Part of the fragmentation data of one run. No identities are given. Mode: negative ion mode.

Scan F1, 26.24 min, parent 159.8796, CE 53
159.8797 = 100
141.8702 = 84
57.9753 = 61
53.9517 = 50

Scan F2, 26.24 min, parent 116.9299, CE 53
99.9266 = 100
116.9299 = 73
65.1378 = 54
67.4616 = 54
55.2071 = 40
61.6258 = 40
59.5837 = 39
55.4299 = 38

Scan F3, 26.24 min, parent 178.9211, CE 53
178.9213 = 100
91.9757 = 89
132.4168 = 78

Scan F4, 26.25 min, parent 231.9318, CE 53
91.9707 = 100
156.5882 = 68
81.2421 = 67
68.1390 = 62
152.2106 = 59

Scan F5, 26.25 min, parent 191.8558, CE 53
143.7306 = 100
94.8073 = 95
91.9735 = 92
67.5355 = 91
73.3113 = 85
56.6707 = 81

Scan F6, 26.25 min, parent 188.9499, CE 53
160.1994 = 100
53.9599 = 88
136.3334 = 88
111.2047 = 86
131.5584 = 84
84.0555 = 79
103.7663 = 78
52.8503 = 77
77.7978 = 76

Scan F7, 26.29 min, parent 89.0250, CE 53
89.0251 = 100
71.0140 = 3
87.0094 = 2

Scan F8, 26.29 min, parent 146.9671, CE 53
61.9882 = 100
89.0251 = 5

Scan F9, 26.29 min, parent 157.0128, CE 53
89.0251 = 100
109.7415 = 18
147.8627 = 15
66.8466 = 14
84.2790 = 14
55.5839 = 14
77.3871 = 13
118.6633 = 13

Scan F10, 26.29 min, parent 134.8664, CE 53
134.8669 = 100
111.1608 = 18
120.5593 = 18
58.7563 = 16
89.6558 = 16
79.6858 = 15
101.8775 = 15
61.2839 = 14
59.6134 = 14
65.3201 = 14
51.8219 = 13

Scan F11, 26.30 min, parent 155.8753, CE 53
57.9756 = 100
131.8302 = 21
111.3337 = 19
69.4431 = 17
52.4921 = 17
72.8739 = 17

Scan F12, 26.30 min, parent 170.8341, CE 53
105.5465 = 100
134.6344 = 84
148.0604 = 80
73.6926 = 76

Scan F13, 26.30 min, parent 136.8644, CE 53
93.0357 = 100
116.9679 = 43
91.9732 = 39
60.0347 = 39
97.0056 = 34

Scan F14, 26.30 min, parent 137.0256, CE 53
93.0355 = 100
86.9294 = 30
87.1049 = 30
109.0507 = 29

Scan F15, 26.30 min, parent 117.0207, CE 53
99.9268 = 100
91.9755 = 25
91.9563 = 25
58.9138 = 21
73.0298 = 21
70.8767 = 18

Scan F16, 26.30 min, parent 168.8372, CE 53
123.2576 = 100
168.8377 = 84
108.9674 = 77
84.7204 = 63
103.8574 = 59

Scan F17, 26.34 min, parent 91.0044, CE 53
63.6146 = 100
85.2409 = 93
59.1757 = 83
54.3272 = 78

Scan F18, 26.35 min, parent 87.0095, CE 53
87.0095 = 100
79.1414 = 27
64.0531 = 25
51.0449 = 22

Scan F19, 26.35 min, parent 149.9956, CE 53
149.9956 = 100
136.6638 = 80
62.9693 = 73
80.3431 = 67
56.6604 = 65

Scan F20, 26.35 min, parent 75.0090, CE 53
75.0090 = 100
55.4725 = 12
50.7995 = 11
61.3184 = 11

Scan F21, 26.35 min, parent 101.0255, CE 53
88.8239 = 100
54.2694 = 86
60.5104 = 86
51.2044 = 77

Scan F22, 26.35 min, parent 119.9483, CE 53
61.9883 = 100
59.6731 = 21
76.2995 = 18
96.6603 = 18
79.4643 = 17
54.0985 = 16

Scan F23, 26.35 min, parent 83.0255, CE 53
83.0257 = 100
57.5484 = 44
62.2792 = 42

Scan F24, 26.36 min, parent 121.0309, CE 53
121.0311 = 100
91.9762 = 46
108.0239 = 44
70.7944 = 36
89.5197 = 27

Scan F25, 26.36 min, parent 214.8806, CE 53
122.8954 = 100
195.3728 = 95
75.0965 = 76
75.4042 = 73

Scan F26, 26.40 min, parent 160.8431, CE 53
160.8435 = 100
74.8494 = 10
109.1502 = 8
95.7626 = 8
57.7810 = 8
58.1462 = 7

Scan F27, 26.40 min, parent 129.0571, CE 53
105.4434 = 100
73.5677 = 100
79.5920 = 98
90.2733 = 96
73.1858 = 95
87.4242 = 94
77.4281 = 92
61.5674 = 87
63.9608 = 86
51.9921 = 83
53.4600 = 81
70.9158 = 81

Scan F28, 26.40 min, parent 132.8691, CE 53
132.8688 = 100
106.7664 = 21
87.5515 = 21
97.6145 = 18
50.4723 = 17
57.4103 = 16
63.9244 = 16
50.5156 = 15

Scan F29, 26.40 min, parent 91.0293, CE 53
91.0294 = 100
84.1472 = 39
74.7387 = 31
61.2448 = 31
61.4243 = 30

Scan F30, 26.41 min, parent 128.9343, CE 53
84.9435 = 100
92.7150 = 76
63.0618 = 68
52.4368 = 66
56.9897 = 64

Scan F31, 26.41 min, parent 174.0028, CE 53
61.9882 = 100
99.9268 = 24
98.1091 = 13
89.4906 = 12
104.7902 = 12
63.8812 = 12
106.7375 = 12
57.5874 = 11

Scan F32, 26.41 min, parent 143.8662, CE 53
91.9728 = 100
109.4708 = 92
96.6619 = 84
112.8792 = 83
79.8649 = 78
51.0882 = 68

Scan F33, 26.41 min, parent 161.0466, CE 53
136.6738 = 100
74.9099 = 88
81.4554 = 85
83.1987 = 84
56.5653 = 76

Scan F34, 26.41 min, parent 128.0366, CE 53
79.5202 = 100
108.4631 = 97
81.6406 = 94
125.3118 = 92
51.6280 = 86

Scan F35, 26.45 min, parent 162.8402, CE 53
162.8402 = 100
148.4488 = 7
83.9534 = 6
64.3346 = 6
60.3919 = 5
69.9389 = 5
73.1816 = 5
51.2123 = 5

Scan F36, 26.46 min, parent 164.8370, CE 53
164.8371 = 100
116.0739 = 20
89.6475 = 17
55.9029 = 17
56.7897 = 17
63.6029 = 16
113.6797 = 16
59.3089 = 16
65.7105 = 16
69.2767 = 15
66.2369 = 15
50.8750 = 14

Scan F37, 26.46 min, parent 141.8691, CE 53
51.0284 = 100
133.8845 = 99
66.6769 = 93
61.8562 = 92
52.4495 = 85
53.4715 = 83

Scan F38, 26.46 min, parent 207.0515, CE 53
122.1038 = 100
138.1393 = 74
64.0220 = 68
133.1068 = 68
178.7906 = 68
205.1201 = 66
55.0422 = 66
73.0896 = 66
68.0338 = 66
71.9477 = 64
60.8906 = 63
129.0153 = 63
178.9494 = 61
100.0724 = 61
141.1223 = 58
201.0192 = 58
51.9824 = 58
72.9688 = 56
76.9350 = 54
56.0806 = 54
52.0273 = 50

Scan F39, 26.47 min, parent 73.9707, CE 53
52.9603 = 100
66.0319 = 97
50.5968 = 89
63.6750 = 87

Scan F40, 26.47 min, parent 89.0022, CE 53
71.0139 = 100
87.0093 = 78
72.9932 = 20

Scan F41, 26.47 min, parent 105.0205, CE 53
81.2054 = 100
51.5940 = 96
54.1225 = 93
86.4990 = 93
80.9115 = 87
59.9607 = 82

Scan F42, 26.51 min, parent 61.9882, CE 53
61.9883 = 100

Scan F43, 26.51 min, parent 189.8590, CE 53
61.9883 = 100
143.8668 = 70
161.8770 = 43
62.9036 = 13

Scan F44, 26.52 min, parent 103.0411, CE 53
59.0136 = 100
57.0344 = 72
103.0411 = 66
62.9977 = 47

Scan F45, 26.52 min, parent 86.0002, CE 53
86.0001 = 100
55.7239 = 28
55.5013 = 25
65.0453 = 24
56.5826 = 20

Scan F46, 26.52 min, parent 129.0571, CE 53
85.0668 = 100
96.2848 = 94
80.5011 = 87
56.4301 = 83
73.6260 = 83
63.6954 = 81

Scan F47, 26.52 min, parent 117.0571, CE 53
99.9267 = 100
73.0297 = 66
113.9066 = 34
52.0173 = 28

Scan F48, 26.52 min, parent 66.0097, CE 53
66.0097 = 100
63.3171 = 8
53.0666 = 6

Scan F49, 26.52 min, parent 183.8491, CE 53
57.9754 = 100
145.1470 = 73
175.6463 = 62
156.4612 = 59
78.2922 = 57
67.5594 = 55
65.3307 = 54

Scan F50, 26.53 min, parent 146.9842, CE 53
61.9883 = 100
89.0252 = 8
109.9190 = 4
101.8890 = 4
130.9649 = 4
96.0744 = 4
77.9542 = 3

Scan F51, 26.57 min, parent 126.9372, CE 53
82.9466 = 100
91.3042 = 51
91.7604 = 41

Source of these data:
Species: Rattus norvegicus
Mass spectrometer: Thermo Q Exactive Orbitrap
Treatment: vehicle (saline)
Health: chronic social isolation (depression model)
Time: 3 weeks treatment
Material: serum
Sample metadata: chromatography: HILIC; SeQuant ZIC-HILIC (150 x 2.1mm,5um); group: Chronic social isolation
Project: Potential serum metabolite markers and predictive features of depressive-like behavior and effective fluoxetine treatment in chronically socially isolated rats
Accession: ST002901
